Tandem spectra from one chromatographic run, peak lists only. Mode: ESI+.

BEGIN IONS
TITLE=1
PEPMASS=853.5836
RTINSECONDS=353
853.587 100
808.013 29
794.530 27
739.029 27
733.714 26
675.997 24
128.955 22
614.832 22
400.957 21
143.976 21
216.927 21
567.281 21
620.575 21
289.986 20
END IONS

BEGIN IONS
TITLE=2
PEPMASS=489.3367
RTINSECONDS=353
489.336 100
255.102 44
365.150 44
433.255 41
311.138 40
139.112 39
156.941 38
446.861 35
368.053 34
328.885 32
351.044 32
437.224 32
212.892 31
428.306 30
END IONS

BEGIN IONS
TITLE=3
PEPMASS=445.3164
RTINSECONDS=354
445.315 100
242.941 27
229.887 23
200.926 20
332.940 20
189.054 16
351.190 14
372.084 14
420.189 13
367.919 2
END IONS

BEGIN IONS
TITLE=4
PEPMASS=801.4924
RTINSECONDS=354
801.500 100
634.135 26
195.126 23
690.680 19
135.004 18
673.206 18
612.810 17
343.154 17
430.112 17
447.270 17
243.941 16
369.145 16
297.865 16
420.854 16
END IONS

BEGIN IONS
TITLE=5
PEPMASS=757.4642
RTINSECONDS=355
757.472 100
309.280 14
230.135 13
271.159 12
580.709 12
315.188 12
622.143 12
171.061 11
302.921 11
715.477 11
405.233 11
177.019 10
227.116 10
281.928 10
END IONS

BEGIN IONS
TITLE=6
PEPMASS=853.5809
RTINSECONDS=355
853.590 100
808.013 42
128.954 34
697.243 31
386.840 29
430.124 28
485.108 27
431.946 26
810.032 26
387.215 24
580.805 24
527.277 22
680.782 22
265.947 22
END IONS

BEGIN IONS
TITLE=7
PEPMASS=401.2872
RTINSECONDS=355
401.292 100
283.257 61
192.949 46
311.145 44
109.099 39
140.919 38
154.048 38
398.224 38
98.096 34
217.003 33
278.075 32
392.722 32
242.107 31
174.967 30
END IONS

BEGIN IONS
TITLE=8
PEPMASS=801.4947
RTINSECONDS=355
801.488 100
356.141 31
543.733 31
397.013 27
797.539 27
345.928 26
371.163 26
611.254 26
670.780 25
211.121 23
243.137 23
651.737 22
729.407 22
591.758 21
END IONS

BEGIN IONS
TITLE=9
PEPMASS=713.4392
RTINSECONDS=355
713.441 100
133.089 8
111.043 8
288.922 8
232.939 7
253.255 7
128.957 7
479.134 7
171.061 6
294.918 6
287.143 6
480.246 6
711.447 6
497.762 6
END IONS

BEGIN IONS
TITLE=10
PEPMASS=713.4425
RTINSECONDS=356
713.445 100
259.119 10
419.228 8
331.866 8
705.154 8
426.277 8
555.562 8
502.730 7
567.228 7
481.258 7
620.203 7
214.119 7
271.154 7
563.296 7
END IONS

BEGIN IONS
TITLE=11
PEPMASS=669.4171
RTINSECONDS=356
669.417 100
243.122 21
331.182 16
156.944 15
107.960 14
319.076 14
146.914 13
259.908 13
156.078 13
199.088 13
361.775 13
200.108 12
246.103 12
272.152 12
END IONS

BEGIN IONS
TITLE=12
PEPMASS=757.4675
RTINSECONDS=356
757.467 100
128.952 30
717.378 28
300.098 27
329.354 26
368.988 26
538.936 26
263.065 25
371.167 25
107.967 23
738.049 23
271.887 22
407.174 21
754.485 21
END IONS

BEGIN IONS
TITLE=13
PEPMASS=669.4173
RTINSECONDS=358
669.418 100
407.186 21
343.094 15
479.339 12
550.801 11
311.306 11
271.149 10
620.773 10
399.774 10
180.013 10
400.845 10
230.115 9
252.097 9
112.050 9
END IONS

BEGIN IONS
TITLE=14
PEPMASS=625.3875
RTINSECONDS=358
625.393 100
553.298 11
171.069 9
199.088 9
258.146 9
227.131 8
244.134 8
324.059 8
580.315 8
365.069 7
554.315 7
584.090 7
357.164 7
200.094 7
END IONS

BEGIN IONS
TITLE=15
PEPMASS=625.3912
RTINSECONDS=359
625.392 100
476.098 12
215.099 11
111.041 10
135.002 9
418.143 9
171.054 9
322.888 9
582.177 8
429.781 8
504.740 8
429.113 8
546.093 8
321.135 7
END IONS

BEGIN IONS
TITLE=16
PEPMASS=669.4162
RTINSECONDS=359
669.416 100
647.050 46
397.307 43
205.080 41
283.266 41
278.912 40
586.112 40
342.877 38
619.826 38
199.090 37
342.932 37
389.168 37
535.301 36
210.924 33
END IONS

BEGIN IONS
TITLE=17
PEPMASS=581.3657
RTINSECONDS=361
581.371 100
144.036 22
229.073 20
371.171 19
199.090 18
438.119 18
469.261 18
151.972 17
473.691 17
127.036 16
263.114 16
510.296 16
315.192 16
157.039 15
END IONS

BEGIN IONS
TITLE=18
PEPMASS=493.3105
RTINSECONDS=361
493.315 100
371.167 14
155.069 13
243.115 11
275.938 11
421.213 10
357.149 10
419.177 10
111.043 10
245.096 9
381.187 9
98.031 9
194.936 9
294.859 9
END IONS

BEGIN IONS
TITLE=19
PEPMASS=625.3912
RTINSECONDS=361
357.141 100
136.014 90
201.118 83
278.892 83
621.393 83
414.095 81
273.079 77
502.784 75
621.592 73
623.417 71
357.171 67
381.072 67
482.985 67
621.443 67
END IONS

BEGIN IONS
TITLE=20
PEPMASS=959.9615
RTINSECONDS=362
371.153 100
357.146 63
170.095 52
668.849 49
436.883 48
779.054 44
661.749 41
343.865 40
416.866 40
392.872 39
325.214 39
107.967 38
506.966 38
358.188 37
END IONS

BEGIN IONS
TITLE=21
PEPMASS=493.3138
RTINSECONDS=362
493.312 100
243.131 16
359.130 15
171.059 12
383.181 12
185.082 12
384.171 12
381.204 12
186.097 11
403.200 11
367.167 10
401.159 10
212.941 10
386.163 10
END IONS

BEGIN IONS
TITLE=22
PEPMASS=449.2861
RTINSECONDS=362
449.287 100
267.103 36
185.124 20
144.088 15
239.064 15
143.080 14
204.007 14
405.166 13
142.060 13
369.139 13
387.149 13
239.088 13
203.034 12
211.115 12
END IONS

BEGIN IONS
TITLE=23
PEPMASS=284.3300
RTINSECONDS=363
284.328 100
172.852 39
281.314 15
END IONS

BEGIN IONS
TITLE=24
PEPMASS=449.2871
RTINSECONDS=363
449.285 100
258.988 84
267.108 70
172.024 55
264.886 55
340.313 55
109.115 52
370.144 47
185.119 45
269.993 45
188.032 44
223.109 42
383.161 42
122.056 41
END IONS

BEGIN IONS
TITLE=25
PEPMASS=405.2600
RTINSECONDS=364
284.258 100
133.066 68
212.111 66
283.270 52
294.935 52
293.146 49
186.034 47
387.162 47
167.050 45
131.086 44
276.898 44
275.116 43
162.034 40
235.101 39
END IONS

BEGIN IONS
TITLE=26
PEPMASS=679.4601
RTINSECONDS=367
679.455 100
357.134 21
521.826 20
561.051 20
247.204 18
337.108 18
129.992 17
325.146 17
579.540 15
107.963 15
133.087 15
439.141 15
329.752 15
369.677 15
END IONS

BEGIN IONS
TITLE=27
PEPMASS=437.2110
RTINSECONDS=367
371.160 100
149.042 53
203.950 48
211.095 48
259.998 45
405.175 44
348.183 40
307.145 37
434.370 33
269.984 30
282.832 28
189.123 23
357.428 13
END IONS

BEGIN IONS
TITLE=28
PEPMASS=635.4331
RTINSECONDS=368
635.438 100
371.159 27
451.171 20
633.819 20
305.967 19
158.965 18
413.023 18
456.820 17
552.232 15
584.066 15
372.184 15
524.124 15
380.151 14
626.126 14
END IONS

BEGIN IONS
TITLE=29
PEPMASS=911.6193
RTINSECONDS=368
430.909 100
851.633 100
158.973 90
191.999 89
387.133 85
371.152 83
179.947 81
545.796 79
489.952 75
821.937 73
274.103 71
340.978 71
558.714 69
651.026 67
END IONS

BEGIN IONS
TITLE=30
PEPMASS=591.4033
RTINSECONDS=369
591.407 100
371.170 37
110.976 35
123.116 32
589.374 29
305.167 25
365.142 25
337.159 25
250.163 24
174.989 22
330.891 22
557.027 22
404.268 20
530.289 20
END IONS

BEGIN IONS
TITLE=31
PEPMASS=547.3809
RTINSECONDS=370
547.378 100
485.868 35
189.071 31
115.961 30
259.928 29
248.919 28
222.910 27
357.153 27
502.196 25
401.161 24
216.977 23
324.837 22
543.817 22
312.147 21
END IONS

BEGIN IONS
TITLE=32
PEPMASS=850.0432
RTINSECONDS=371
808.011 100
809.008 62
226.958 59
666.371 56
107.969 55
304.900 43
335.276 42
633.123 42
566.149 40
410.261 39
417.086 38
507.961 36
635.966 36
216.901 34
END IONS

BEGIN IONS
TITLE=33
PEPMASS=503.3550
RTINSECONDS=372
503.354 100
306.873 44
258.992 41
302.863 39
123.130 36
170.989 36
270.216 36
126.969 35
139.004 35
191.104 35
381.068 35
166.051 34
428.104 32
214.976 31
END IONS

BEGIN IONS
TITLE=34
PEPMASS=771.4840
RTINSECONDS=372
771.475 100
371.169 33
401.169 18
768.122 16
176.059 15
283.086 14
419.056 14
448.045 13
574.834 12
365.149 12
496.148 12
174.957 12
375.197 12
389.157 11
END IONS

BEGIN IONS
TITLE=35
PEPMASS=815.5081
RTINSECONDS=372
815.508 100
650.026 39
436.758 33
115.085 30
257.974 30
699.990 30
133.085 29
246.113 29
490.944 28
487.128 26
579.185 26
128.950 25
449.883 25
706.768 24
END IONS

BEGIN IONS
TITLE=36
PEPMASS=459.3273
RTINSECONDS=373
459.333 100
201.889 21
338.114 21
436.471 20
379.124 19
433.188 17
457.050 17
299.850 14
371.167 14
274.018 13
389.227 13
397.105 10
455.299 8
457.797 6
END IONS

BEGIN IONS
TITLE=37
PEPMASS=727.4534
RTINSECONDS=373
200.100 100
362.935 79
439.141 68
283.039 66
401.196 66
373.145 65
500.168 65
665.749 63
215.081 61
107.965 60
280.807 60
524.124 60
132.076 58
234.875 58
END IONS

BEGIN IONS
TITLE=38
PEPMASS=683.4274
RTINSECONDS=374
683.435 100
371.161 25
680.467 18
170.092 17
297.267 15
361.177 15
355.151 13
463.262 13
372.157 13
348.346 13
597.321 13
615.350 13
135.048 12
215.096 12
END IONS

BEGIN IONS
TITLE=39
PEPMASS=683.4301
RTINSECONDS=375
683.433 100
680.458 16
178.915 12
200.058 12
465.308 12
172.071 12
179.976 12
199.098 11
168.011 11
185.080 11
467.341 11
158.963 11
309.917 11
121.060 10
END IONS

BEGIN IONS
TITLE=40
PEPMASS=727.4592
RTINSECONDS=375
727.458 100
274.136 21
408.107 20
419.218 20
578.773 19
111.049 19
158.963 19
200.109 18
220.873 18
401.671 17
298.934 16
371.150 16
218.084 16
315.178 15
END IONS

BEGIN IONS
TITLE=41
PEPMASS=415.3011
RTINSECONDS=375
415.304 100
297.284 41
295.205 40
371.167 38
323.218 34
161.209 14
101.880 5
END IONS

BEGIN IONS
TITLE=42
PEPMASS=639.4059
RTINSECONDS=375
639.408 100
361.186 26
158.960 20
215.099 18
227.134 17
301.135 16
271.178 14
371.156 14
554.281 14
171.064 13
583.023 13
125.018 13
500.288 13
330.870 12
END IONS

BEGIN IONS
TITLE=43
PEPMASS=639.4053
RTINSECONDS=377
639.407 100
361.188 12
301.141 10
365.132 10
196.797 9
271.202 9
553.292 8
171.064 8
318.253 8
513.264 8
282.915 7
577.165 7
301.175 6
165.997 6
END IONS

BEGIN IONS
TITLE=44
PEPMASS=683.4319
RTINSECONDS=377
683.433 100
403.328 14
657.568 14
650.386 13
512.362 12
532.799 12
540.485 12
159.116 10
637.397 10
419.214 10
486.157 10
419.182 9
655.701 9
142.062 9
END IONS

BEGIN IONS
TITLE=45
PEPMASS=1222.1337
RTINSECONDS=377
301.142 100
302.145 35
135.007 14
303.152 14
631.906 12
245.071 11
881.708 11
348.929 11
735.003 11
767.725 11
269.957 10
775.010 10
823.936 10
128.949 10
END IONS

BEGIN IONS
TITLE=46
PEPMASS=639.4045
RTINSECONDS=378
639.408 100
371.163 13
200.117 11
227.116 11
235.058 10
553.288 10
172.925 9
226.958 9
303.133 9
360.773 8
313.209 8
636.528 8
213.110 8
267.706 8
END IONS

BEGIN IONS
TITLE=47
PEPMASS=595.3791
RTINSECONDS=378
595.380 100
509.272 13
171.062 9
243.129 9
331.176 8
301.137 7
218.097 7
244.128 7
577.122 6
122.059 6
371.157 6
166.046 6
317.121 6
548.189 6
END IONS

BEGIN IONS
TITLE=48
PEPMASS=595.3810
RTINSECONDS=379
595.382 100
155.067 16
332.169 13
215.083 10
303.150 10
199.093 9
332.908 9
291.231 9
171.056 8
183.095 8
364.860 8
185.080 8
462.098 8
316.186 8
END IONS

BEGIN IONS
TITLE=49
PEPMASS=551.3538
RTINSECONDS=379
551.359 100
465.246 20
127.035 11
215.087 10
334.391 9
287.147 9
314.119 9
417.297 9
114.965 8
115.959 8
446.159 8
466.260 8
142.065 8
188.070 8
END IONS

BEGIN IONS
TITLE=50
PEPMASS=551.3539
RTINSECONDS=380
551.358 100
375.987 9
115.962 8
260.114 8
327.220 8
170.947 8
538.285 8
541.142 7
117.962 7
133.085 7
141.049 7
225.111 7
202.090 7
426.216 7
END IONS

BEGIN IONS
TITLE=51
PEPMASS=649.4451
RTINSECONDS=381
649.454 100
106.939 22
129.983 18
585.313 17
462.829 17
577.170 16
357.149 15
501.125 15
481.241 14
218.919 14
180.890 13
647.521 13
283.267 13
566.120 13
END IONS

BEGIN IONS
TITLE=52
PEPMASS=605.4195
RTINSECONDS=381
605.425 100
173.085 13
326.227 11
149.057 11
234.147 10
381.297 10
425.665 10
318.050 8
560.555 8
325.099 8
381.173 8
603.406 8
196.937 7
587.375 7
END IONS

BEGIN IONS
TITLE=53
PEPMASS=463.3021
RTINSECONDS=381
463.306 100
377.196 53
228.197 27
156.070 26
420.181 26
391.985 24
432.091 24
419.198 23
256.247 22
391.138 20
281.999 19
393.105 17
283.153 17
395.274 17
END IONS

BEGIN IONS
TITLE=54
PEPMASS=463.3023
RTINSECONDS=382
463.304 100
122.098 19
240.305 18
419.163 18
256.002 18
191.063 18
313.216 17
331.033 16
263.101 15
296.999 15
315.202 15
377.180 15
337.154 14
381.116 14
END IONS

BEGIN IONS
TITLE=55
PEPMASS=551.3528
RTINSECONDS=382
551.351 100
142.061 34
332.258 30
345.203 28
269.866 28
227.173 26
166.049 25
379.209 25
189.046 24
383.882 23
266.850 22
298.359 22
218.054 21
455.965 21
END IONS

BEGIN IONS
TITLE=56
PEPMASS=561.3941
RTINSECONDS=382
561.398 100
551.016 14
389.793 13
559.270 11
393.215 11
419.471 11
285.233 11
155.169 10
194.106 10
533.557 10
300.781 9
429.101 9
371.171 9
262.108 8
END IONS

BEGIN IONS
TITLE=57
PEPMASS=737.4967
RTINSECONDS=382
737.502 100
678.504 16
135.007 13
390.210 13
586.768 12
375.243 11
118.055 11
477.285 11
565.135 10
292.210 10
283.250 9
354.899 9
158.960 9
233.091 9
END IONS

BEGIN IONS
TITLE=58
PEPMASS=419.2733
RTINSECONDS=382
419.275 100
135.938 42
177.106 42
295.198 35
417.240 35
294.118 31
333.169 30
127.034 29
234.933 27
386.198 24
155.017 21
349.096 18
301.707 17
292.949 13
END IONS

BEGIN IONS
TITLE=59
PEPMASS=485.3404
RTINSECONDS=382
437.184 100
261.004 62
454.292 55
258.991 54
365.198 54
191.142 51
396.962 46
121.067 42
342.836 41
142.934 40
273.978 40
289.020 40
333.932 40
145.100 38
END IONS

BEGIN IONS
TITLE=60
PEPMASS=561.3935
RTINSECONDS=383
561.395 100
371.164 25
376.740 19
166.041 15
422.202 15
107.971 14
276.342 13
210.107 13
481.901 13
519.282 13
183.785 12
296.334 12
411.116 12
359.179 12
END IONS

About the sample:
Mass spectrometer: maXis
Sample: material: natural product library compound MLS001075552; run type: standard; method: Bruker maXis qTOF, positive ESI, C18 reversed phase LC-MS/MS
Title: NIH Natural Products Library
